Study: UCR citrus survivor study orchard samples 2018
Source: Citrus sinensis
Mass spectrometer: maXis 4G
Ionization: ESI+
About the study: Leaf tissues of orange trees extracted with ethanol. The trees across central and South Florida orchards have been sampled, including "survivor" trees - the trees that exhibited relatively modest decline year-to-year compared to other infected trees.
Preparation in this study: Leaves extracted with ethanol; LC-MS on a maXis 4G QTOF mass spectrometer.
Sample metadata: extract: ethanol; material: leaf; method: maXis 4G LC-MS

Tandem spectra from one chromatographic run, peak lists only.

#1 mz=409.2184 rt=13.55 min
94.0634=372 123.0409=574 125.0442=404 132.9881=500 137.0581=999 163.0723=457 166.1160=404 203.1001=404 209.0857=372 235.0667=382 265.1410=701 277.9216=414 295.8742=393 347.2333=648 349.1556=744 407.1688=818 407.2082=840 407.2455=797

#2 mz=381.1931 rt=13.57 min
123.0401=111 139.0349=140 164.0791=142 169.0468=119 193.0868=160 195.1041=96 209.0772=227 242.1064=90 257.0832=158 295.1498=100 313.1382=582 319.2258=148 323.1471=135 362.2097=104 379.1742=319 379.2185=175 379.2675=204 381.1892=999

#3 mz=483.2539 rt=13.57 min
105.0714=167 123.0790=151 137.0531=199 179.1031=158 193.0796=214 221.0876=139 223.0928=132 235.1292=224 237.0719=148 237.1137=315 252.0756=167 263.1742=173 283.1173=180 441.1230=142 480.2476=214 481.2377=753 481.3411=180 483.2553=999

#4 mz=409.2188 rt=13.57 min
123.0407=383 134.9946=175 165.0901=169 177.0901=282 185.0806=152 187.0742=140 195.1004=279 223.0948=156 265.0815=133 277.1743=198 291.1562=159 303.2299=136 335.1841=282 345.2356=165 347.1832=159 407.1979=584 407.2333=250 409.2159=999

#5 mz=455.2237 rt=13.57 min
121.0606=352 123.0387=652 137.0542=232 179.1006=314 209.0771=193 211.0843=396 223.1277=410 229.0840=449 267.1237=415 291.1152=251 295.1449=222 325.1564=261 353.1526=198 453.1638=236 453.2112=999 453.2547=396 453.2875=483 455.2252=473

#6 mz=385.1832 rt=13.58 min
80.9467=210 123.0415=625 137.0569=314 181.0802=255 183.0661=175 191.0723=219 216.9229=196 221.1214=190 223.0939=184 253.1020=243 253.1429=234 255.1237=450 271.1093=193 314.1461=196 338.3431=169 383.1661=394 383.1988=397 385.1839=999

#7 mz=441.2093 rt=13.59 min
90.9773=151 116.0727=154 123.0436=297 135.0783=114 145.8857=114 165.0564=154 183.0626=137 190.9194=151 203.0600=126 209.0812=137 251.1222=117 253.1462=154 309.1308=126 311.1518=174 369.2020=180 439.1895=385 439.2257=588 441.2085=999

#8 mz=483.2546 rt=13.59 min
123.0388=329 137.0616=415 152.9801=192 173.0138=214 197.0069=182 204.1840=187 209.0784=187 211.0896=306 235.1343=233 243.1039=274 259.0992=201 263.1250=205 270.1096=224 277.1429=201 277.1791=306 295.1505=310 311.1662=196 481.2369=999

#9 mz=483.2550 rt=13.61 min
137.0566=275 137.0960=207 138.0892=207 163.0746=199 177.0929=231 181.0806=263 195.0621=358 219.1326=243 224.1055=251 235.1307=314 237.1090=295 251.1230=271 353.1588=394 480.2441=430 481.2066=557 481.2447=999 481.3083=231 483.2505=975

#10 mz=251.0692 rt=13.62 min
80.9493=148 115.9609=144 119.0819=131 159.0835=131 168.9843=118 170.9162=175 175.1185=214 179.0490=157 184.8892=92 193.0861=510 193.1223=148 195.0675=109 243.0640=122 249.1102=140 251.0727=999

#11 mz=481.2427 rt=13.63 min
137.0578=102 179.0655=107 193.0889=100 225.0887=118 235.0937=123 235.1322=168 243.1026=100 251.0710=999 253.1111=164 269.0785=152 270.0953=95 277.1357=125 320.1907=95 437.7596=95 479.1478=104 479.1924=238 479.2491=420 481.2422=804

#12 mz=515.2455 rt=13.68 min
95.0477=199 137.0564=324 181.0788=203 206.1248=187 223.0933=246 236.1315=211 250.1658=265 253.1407=402 255.1185=254 267.1212=277 273.0605=219 281.1504=211 283.2737=261 498.2943=183 512.5066=234 513.2293=375 513.2733=999 515.2504=406

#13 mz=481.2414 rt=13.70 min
123.0430=262 177.0863=142 181.0829=232 193.1226=137 211.0921=142 237.1088=248 251.0662=999 251.1296=142 252.0741=254 269.0793=321 295.1497=229 297.1279=218 352.1775=176 353.1875=190 437.2137=137 479.2334=466 479.3271=145 481.2366=712

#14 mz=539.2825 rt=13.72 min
137.0583=232 163.0748=185 195.1019=260 237.1075=257 255.1219=164 281.0749=450 282.2780=375 299.3128=296 368.1963=196 452.2472=218 489.8029=321 490.8159=289 536.3464=200 537.2674=999 537.3061=731 537.3732=171 537.5622=168 539.2781=371

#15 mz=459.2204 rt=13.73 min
119.9541=140 123.0429=999 125.0247=128 136.0569=119 137.0560=299 165.0534=204 181.0812=177 197.0778=174 206.0524=116 237.1117=158 238.1153=143 250.1106=131 343.0866=192 407.2309=137 456.2343=360 457.2110=466 457.3792=149 459.2180=652

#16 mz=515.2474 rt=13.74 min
171.1022=195 181.0846=237 191.0728=258 197.0821=322 208.8942=178 221.1166=203 235.1281=229 239.0900=279 267.1156=186 271.1160=182 315.1229=199 325.1610=229 383.1653=364 409.2017=195 455.2333=250 489.8099=567 512.5053=512 513.2598=999

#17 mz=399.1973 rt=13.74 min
123.0406=423 154.0623=197 180.1128=221 184.1271=197 197.0802=259 209.0834=346 211.0906=605 233.1554=207 237.1117=437 265.1032=351 316.3073=216 351.1450=230 379.3186=197 397.1830=999 397.2090=615 397.2547=202 397.3730=226 399.1972=874

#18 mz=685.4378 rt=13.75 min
93.0644=83 123.0418=274 123.1206=96 137.0562=86 235.0867=116 265.1159=88 313.0904=79 328.1454=79 351.1387=96 387.2532=79 433.2069=103 559.4738=145 592.3041=103 626.4788=79 683.3266=128 683.3803=182 683.4465=167 685.4297=999

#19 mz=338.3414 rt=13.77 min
83.0450=121 97.1000=170 111.1172=185 123.0468=185 125.0175=126 125.1334=207 137.0594=212 181.0823=109 201.0574=111 209.0777=137 223.0961=121 237.1084=131 251.1208=116 271.1613=111 303.2946=119 321.3166=162 336.2351=114 338.3445=999

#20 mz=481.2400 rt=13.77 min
123.0422=393 138.0639=216 163.0725=210 169.0127=133 181.0788=148 221.1251=195 222.1263=167 223.0974=164 251.0697=999 265.0078=152 269.0765=179 279.1577=130 413.2279=170 479.1633=130 479.2187=331 479.2508=405 479.3404=179 481.2358=653

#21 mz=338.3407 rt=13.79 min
97.1032=154 123.0820=135 125.0190=135 125.0984=128 165.0556=179 170.2039=179 201.1740=135 209.0735=212 218.9066=139 235.1295=132 251.1561=143 254.2812=128 270.2428=128 277.1246=161 279.2646=128 282.1516=128 336.1364=143 338.3457=999

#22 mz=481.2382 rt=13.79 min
123.0420=107 125.0474=90 165.0852=84 179.1122=103 193.0827=86 195.0979=146 237.1075=232 249.1491=150 251.0673=999 252.0707=314 253.1451=121 265.1486=95 301.1793=103 323.1485=125 340.1485=88 479.2226=386 479.3020=156 479.3567=92

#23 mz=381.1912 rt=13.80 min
123.0385=255 137.0591=239 150.0687=115 163.0741=126 209.0713=115 215.0316=133 237.1080=152 257.0771=186 267.1158=147 291.1534=115 313.1421=480 314.1430=255 321.1723=193 325.1404=156 379.1413=154 379.1761=402 379.2527=170 381.1938=999

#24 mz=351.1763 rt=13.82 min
80.0208=139 120.9962=139 123.0384=288 137.0571=228 158.9701=132 163.0709=235 177.0875=267 181.0500=132 237.1142=217 264.0772=142 265.1417=149 291.1567=306 291.1851=210 293.1367=487 331.2933=185 333.1624=142 349.1427=999 349.1900=466

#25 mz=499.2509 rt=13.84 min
123.0418=633 123.0848=213 137.0529=142 179.0671=154 179.0938=142 211.0969=139 235.1355=133 237.1080=145 238.1644=130 251.0875=266 279.1579=189 293.1315=245 295.1531=171 461.3311=142 496.1890=160 497.1720=133 497.2554=783 499.2545=999

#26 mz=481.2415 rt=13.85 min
123.0416=254 193.0824=177 235.1328=168 237.1083=154 239.0876=183 243.1034=134 247.0910=148 251.0695=999 269.0788=177 293.1345=143 309.1777=163 325.1648=120 341.1853=126 349.1664=137 425.2234=151 479.2212=414 479.2628=465 479.3210=134

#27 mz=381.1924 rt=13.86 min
123.0395=360 137.0582=296 193.0864=211 195.1024=174 205.9830=134 209.0766=257 221.0853=156 223.0915=128 235.1284=134 241.1058=128 257.0743=247 269.1386=171 293.1352=137 313.1416=571 321.1666=183 379.1757=464 379.2222=327 381.1942=999

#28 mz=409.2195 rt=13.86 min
82.9474=136 143.0094=179 169.0502=133 193.0845=154 195.9272=126 221.1235=188 235.0920=204 251.1246=142 281.1771=166 319.2336=185 343.2224=182 345.2433=133 347.1835=142 349.1993=182 389.1764=148 407.1447=157 407.2360=469 409.2191=999

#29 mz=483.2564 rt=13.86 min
123.0411=512 138.0655=191 155.0638=171 190.9025=150 192.1154=146 195.0651=158 207.0636=154 223.1000=187 237.1075=329 247.1247=158 252.0697=341 293.1314=158 335.1414=225 351.1788=150 353.1351=200 413.1848=171 481.1851=183 481.2463=999

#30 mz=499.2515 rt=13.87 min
123.0417=225 124.0867=203 137.0559=423 179.0688=274 181.0835=738 193.0802=198 196.0691=239 197.0808=338 235.1352=279 237.1117=315 255.1168=364 267.0898=220 309.1802=175 311.1490=356 491.8214=320 497.2366=999 497.2780=711 499.2499=742

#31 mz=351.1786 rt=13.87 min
115.0443=74 165.0602=72 165.0815=82 193.0810=101 223.0917=146 231.1402=80 235.2392=74 237.1218=92 249.1452=178 263.1601=92 283.1254=92 291.1228=98 291.1546=115 291.1902=176 349.1419=940 349.1961=394 349.2319=343 351.1786=999

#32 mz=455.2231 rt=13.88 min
123.0440=340 137.0551=250 181.0815=223 195.0725=250 197.0804=367 205.0548=314 207.0961=346 209.0803=340 229.0852=484 255.1282=276 271.1161=229 285.8236=298 289.1837=245 307.2562=250 323.1469=229 399.2272=271 435.2085=271 453.2139=999

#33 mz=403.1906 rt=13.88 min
95.0355=266 99.0676=286 137.0566=300 189.0851=240 195.0804=240 197.0836=266 199.0416=293 213.0576=293 270.1469=246 271.1206=240 291.1543=246 335.1310=599 341.1488=240 343.2227=473 345.1459=240 394.1002=300 401.2070=999 401.2875=500

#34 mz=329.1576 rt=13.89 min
111.0379=107 137.0569=136 183.0773=139 203.0321=118 211.0754=126 213.0529=97 217.0526=113 228.0759=132 239.0710=222 241.0461=317 255.0700=160 255.1199=220 271.0968=403 285.1046=222 286.1148=124 297.1084=480 327.1566=999 329.1624=455

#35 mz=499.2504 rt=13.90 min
95.0869=279 139.0767=162 181.0821=195 183.0262=169 193.0881=250 226.9568=165 237.1138=242 254.8351=195 267.1051=191 309.1299=298 311.1456=301 353.1507=253 381.8046=206 469.0241=187 497.2437=779 497.2694=779 497.3254=198 499.2495=999

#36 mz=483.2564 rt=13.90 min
123.0437=171 195.0990=271 198.0825=147 209.0835=199 237.1092=470 243.0598=159 294.1404=207 352.1779=151 378.1743=171 411.8705=171 417.0553=155 421.2225=163 451.8228=279 480.2322=191 480.2611=390 481.1747=271 481.2509=999 483.2594=983

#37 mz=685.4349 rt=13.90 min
115.0749=89 121.0617=160 123.0459=115 127.0154=87 191.0677=111 223.0921=87 239.0870=99 252.1345=89 253.1373=87 267.0739=87 269.1376=103 278.2597=93 281.1751=116 559.5051=124 683.3257=223 683.4355=116 683.6387=154 685.4363=999

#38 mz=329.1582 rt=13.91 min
123.0435=113 179.0853=83 181.0880=100 183.0801=97 187.0524=75 213.0501=70 217.0482=81 239.0698=181 243.0648=98 255.0634=219 255.0974=75 271.0992=222 285.1130=115 286.1115=74 297.1131=243 298.1185=83 327.1589=999 329.1534=199

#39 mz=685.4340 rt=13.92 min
96.0501=86 151.0637=132 153.0519=90 269.1345=101 297.2404=88 337.1978=92 351.1656=92 364.1687=92 383.2199=88 387.2682=96 399.1979=115 407.1938=111 430.2696=88 441.1166=105 489.8291=90 683.3231=115 683.5863=90 685.4362=999

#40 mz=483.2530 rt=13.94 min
85.1012=146 121.0629=174 123.0423=203 137.0580=238 163.0696=146 183.1050=195 193.0862=274 223.0967=178 235.1212=185 239.1031=146 251.0688=288 259.0995=178 269.1213=146 277.1689=149 309.1321=185 324.2084=156 481.2437=711 483.2578=999

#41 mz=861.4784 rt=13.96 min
123.0391=33 160.0336=18 198.9668=24 226.9346=17 251.1210=27 270.9868=42 323.1985=36 329.0292=75 379.1777=19 441.2029=17 483.2629=21 517.2607=17 583.2562=96 605.2396=113 859.2039=27 859.3888=19 859.4487=18 861.4781=999

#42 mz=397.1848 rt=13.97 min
123.0414=181 137.0575=681 165.0478=191 179.0683=206 181.0854=299 193.0852=397 207.1039=191 209.0779=269 211.0902=294 234.1103=211 267.1274=299 293.1533=201 312.3346=191 327.1669=191 360.1418=196 395.0977=216 395.1716=999 395.1987=984

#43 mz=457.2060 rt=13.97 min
77.9683=190 93.0278=171 123.0438=414 179.1053=182 180.1169=198 181.0843=232 197.0135=160 197.0879=327 211.0948=152 229.0893=247 255.1191=213 265.1075=194 267.1223=334 269.1400=201 369.1842=194 437.9652=160 455.1892=232 455.2230=999

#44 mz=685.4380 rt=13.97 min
181.0830=108 196.1127=162 211.1342=87 293.1413=130 295.1543=149 305.1443=95 337.2720=104 361.2293=130 383.2045=89 385.1910=93 401.3128=84 427.1764=123 559.4478=108 634.6605=99 683.3503=175 683.4401=95 683.6218=272 685.4332=999

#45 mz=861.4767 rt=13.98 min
123.0417=23 231.1398=21 270.9858=63 288.9947=24 293.1914=21 323.1458=22 323.1902=25 329.0301=110 331.0279=25 583.2628=151 585.2575=42 605.2361=67 606.2343=25 607.2358=37 639.4970=41 857.4436=21 859.4169=25 861.4773=999

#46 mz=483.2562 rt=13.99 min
80.9497=177 123.0427=554 153.0506=169 155.1014=119 165.0512=160 193.0815=169 222.0865=130 237.1087=183 239.0923=130 243.1100=122 307.0538=127 335.1802=119 345.2443=174 351.2006=125 419.9813=147 427.1884=163 481.2401=999 483.2568=921

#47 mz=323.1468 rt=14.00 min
155.0847=35 191.0715=61 219.0988=40 235.1346=40 251.1251=36 261.0968=33 261.8940=81 265.1054=53 265.1409=53 267.1214=49 281.0807=175 282.0871=107 297.1116=29 299.0933=48 321.1394=59 321.1711=160 321.2039=63 323.1470=999

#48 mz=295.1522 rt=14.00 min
80.0225=78 82.9459=64 123.0417=200 124.0397=59 160.0372=88 164.0792=76 179.0687=100 179.1025=107 184.8893=63 195.1023=81 213.0551=139 221.1311=68 237.1070=245 252.9895=68 286.0074=56 293.0910=85 293.1344=107 295.1530=999

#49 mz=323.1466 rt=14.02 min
121.1002=64 137.0565=79 191.0672=94 235.1256=75 241.0518=51 254.9256=57 263.1986=51 266.1107=108 281.0747=234 282.0821=64 282.1068=51 297.1163=63 299.0918=64 303.1250=58 321.1383=55 321.1680=84 321.1969=66 323.1450=999

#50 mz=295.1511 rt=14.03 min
90.9744=149 111.0033=73 123.0421=146 123.1208=75 124.0450=78 181.0803=78 195.1022=135 207.1395=78 213.0519=98 226.9591=78 235.0948=131 235.1395=78 237.1119=140 238.1156=82 279.1599=73 293.1437=104 293.1730=182 295.1516=999

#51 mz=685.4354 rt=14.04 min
685.2897=7 685.4362=999

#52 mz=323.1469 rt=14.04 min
191.0694=75 197.0648=91 227.0379=56 235.1297=77 239.0675=81 241.0500=75 261.8987=89 265.1010=130 281.0743=223 282.0875=65 294.0869=92 297.1069=51 299.0826=68 307.1180=56 313.9509=50 321.1485=67 321.2108=50 323.1461=999

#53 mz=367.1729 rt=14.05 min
123.0387=202 125.0201=95 137.0526=111 179.0734=129 181.0818=129 195.0996=195 198.0431=97 209.0763=165 210.0825=113 232.1312=129 235.1308=150 237.1095=453 277.1389=122 303.1978=104 307.1207=168 365.1468=374 365.1961=553 367.1700=999

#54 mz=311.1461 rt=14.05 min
121.0665=89 123.0440=276 137.0540=176 151.0371=83 163.0718=107 165.0917=87 175.0386=96 181.0916=165 201.0471=96 223.0915=122 237.1119=107 239.1280=100 243.0657=118 245.0875=91 251.1229=168 309.1339=485 309.1660=490 311.1487=999

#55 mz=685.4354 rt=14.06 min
685.4360=999

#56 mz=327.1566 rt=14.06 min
137.0580=159 155.0843=59 171.0434=57 189.0522=63 213.0528=57 217.0454=55 239.0699=249 240.0724=135 241.0495=65 255.0654=113 261.8962=90 269.1162=89 271.0943=180 297.1098=84 312.1338=71 325.1237=63 325.1564=152 327.1595=999

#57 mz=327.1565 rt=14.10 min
81.0355=61 90.9738=94 136.0955=90 169.0666=87 183.0554=108 205.0412=61 214.0625=78 215.8901=75 239.0723=297 243.0676=59 253.0751=68 259.0982=87 264.9586=61 271.0978=389 281.0809=61 285.1165=87 297.1083=412 327.1594=999

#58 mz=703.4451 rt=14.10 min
105.0712=78 141.0899=63 341.1534=77 371.0978=91 373.1208=68 383.1398=66 439.2087=77 495.2704=159 496.2703=75 551.3231=221 575.5007=307 576.5114=131 607.3876=93 636.4639=84 663.4529=217 700.6160=63 701.3289=114 701.4104=999

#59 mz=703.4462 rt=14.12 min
97.0663=126 123.0365=80 219.1025=80 281.2097=73 295.1537=73 327.0785=86 336.9999=75 383.1607=81 408.2838=78 439.2071=183 495.2702=81 551.3358=81 575.5043=357 663.4554=189 700.3300=118 701.3433=131 701.4070=999 701.5574=90

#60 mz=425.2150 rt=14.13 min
123.0410=237 135.0771=171 137.0582=156 151.0823=198 177.0866=134 193.0844=132 195.1021=200 221.1136=142 235.1307=154 237.1115=386 239.0929=193 253.1386=215 271.1200=195 293.1725=154 351.1796=161 423.1981=491 423.2369=308 425.2174=999

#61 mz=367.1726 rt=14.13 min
115.9692=82 123.0420=204 125.0229=76 137.0582=385 153.0508=105 177.0920=86 179.0681=172 184.8901=84 193.0818=217 195.0983=76 233.9960=99 249.1184=86 307.1461=103 307.2005=122 319.7081=95 365.1569=229 365.1980=351 367.1754=999

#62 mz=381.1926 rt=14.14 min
123.0415=528 163.0707=116 193.0507=116 209.0816=116 251.0940=152 255.1214=119 265.0948=152 270.9709=116 275.1579=121 277.1835=240 295.1564=229 313.1442=454 317.1164=110 321.1325=141 326.1765=138 340.3763=119 379.1719=223 381.1971=999

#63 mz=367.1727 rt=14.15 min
123.0407=355 137.0614=261 163.0690=211 164.0796=199 179.1022=258 181.0819=308 193.0850=238 220.1395=207 223.1000=230 237.1097=628 251.1307=324 305.1754=203 307.0991=222 309.1684=191 365.1065=394 365.1551=437 365.2007=691 367.1702=999

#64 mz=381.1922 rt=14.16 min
123.0411=618 125.0216=285 137.0606=274 138.9738=279 187.0327=247 193.0840=419 209.0811=301 215.0331=344 255.1377=290 263.1251=338 278.1839=225 310.1296=328 313.1400=843 314.1433=612 321.1690=408 379.1428=231 379.1830=746 379.2485=999

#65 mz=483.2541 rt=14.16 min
95.0473=142 123.0411=415 179.0751=188 181.0855=152 197.0829=234 221.1117=135 223.0659=343 239.1652=142 243.1749=152 292.1651=132 309.1305=162 329.2524=129 339.1284=148 351.1763=257 437.1734=152 480.2332=148 481.2455=821 483.2608=999

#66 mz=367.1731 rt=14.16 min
123.0424=261 137.0565=261 163.0700=150 175.0715=132 179.0673=129 195.0660=193 196.0704=213 209.0750=213 223.0994=147 235.0926=281 237.1115=472 253.1053=147 267.0661=124 277.1786=188 293.1346=215 365.1588=365 365.1950=662 367.1699=999

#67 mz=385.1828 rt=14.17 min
95.0851=156 123.0411=414 123.0851=111 137.0561=460 138.0669=236 163.0728=113 179.0660=241 181.0799=209 189.1677=106 195.0982=226 198.0788=106 233.1142=123 237.1091=185 253.1008=108 267.1185=135 347.2215=104 383.1754=376 385.1845=999

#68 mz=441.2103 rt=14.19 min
123.0426=999 137.0566=676 177.0924=212 179.0728=266 193.0790=212 223.0943=424 237.1084=431 239.0982=262 251.1306=474 253.1048=280 293.1412=237 295.1556=223 309.1635=302 311.1510=234 325.1443=230 439.2332=899 439.2681=244 441.2091=873

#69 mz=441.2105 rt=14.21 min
90.9777=183 123.0402=423 137.0558=250 147.1186=128 181.0842=266 197.0843=117 209.1192=167 211.0949=250 218.0846=162 223.0931=183 225.1160=130 235.1299=198 237.1125=149 311.1540=143 325.1685=203 367.1491=130 439.2257=730 441.2113=999

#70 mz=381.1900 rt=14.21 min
123.0401=753 137.0572=637 179.0680=500 181.0809=695 194.0922=377 209.0766=753 217.1198=594 224.8770=384 237.1124=514 257.0840=326 258.0983=463 259.1021=420 269.0896=319 271.0939=362 313.1385=898 323.1419=355 379.1739=999 379.2119=688

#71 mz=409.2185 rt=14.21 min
81.0330=128 123.0412=146 177.0955=105 179.1068=178 181.0774=123 193.0819=201 195.1006=201 223.0941=274 253.1410=211 277.1403=253 277.1845=125 283.1209=151 329.1465=123 390.9515=115 407.1705=178 407.2323=309 407.3075=163 409.2179=999

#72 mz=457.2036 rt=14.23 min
107.0864=176 123.0427=306 124.0468=214 137.0560=239 140.0803=193 149.0184=206 151.0773=214 181.0799=243 197.0856=277 229.0869=458 237.1205=222 251.1293=353 271.1133=252 351.1825=260 455.1830=500 455.2225=999 455.2608=537 457.2095=814

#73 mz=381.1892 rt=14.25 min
83.0851=87 123.0407=275 137.0621=148 151.0810=98 159.1202=107 161.0696=134 218.1239=96 221.0757=105 257.0926=107 285.1145=89 295.1502=123 309.1398=85 313.1541=224 314.1379=130 379.1703=232 379.2064=252 379.2447=221 381.1858=999

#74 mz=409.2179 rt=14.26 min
80.9483=173 121.0659=166 123.0408=242 137.0540=162 147.0761=152 163.0701=145 177.0877=211 201.8992=183 205.0883=180 235.0872=200 238.9109=180 265.1459=297 277.1866=176 349.2028=259 369.1318=235 407.2017=729 407.2725=404 409.2214=999
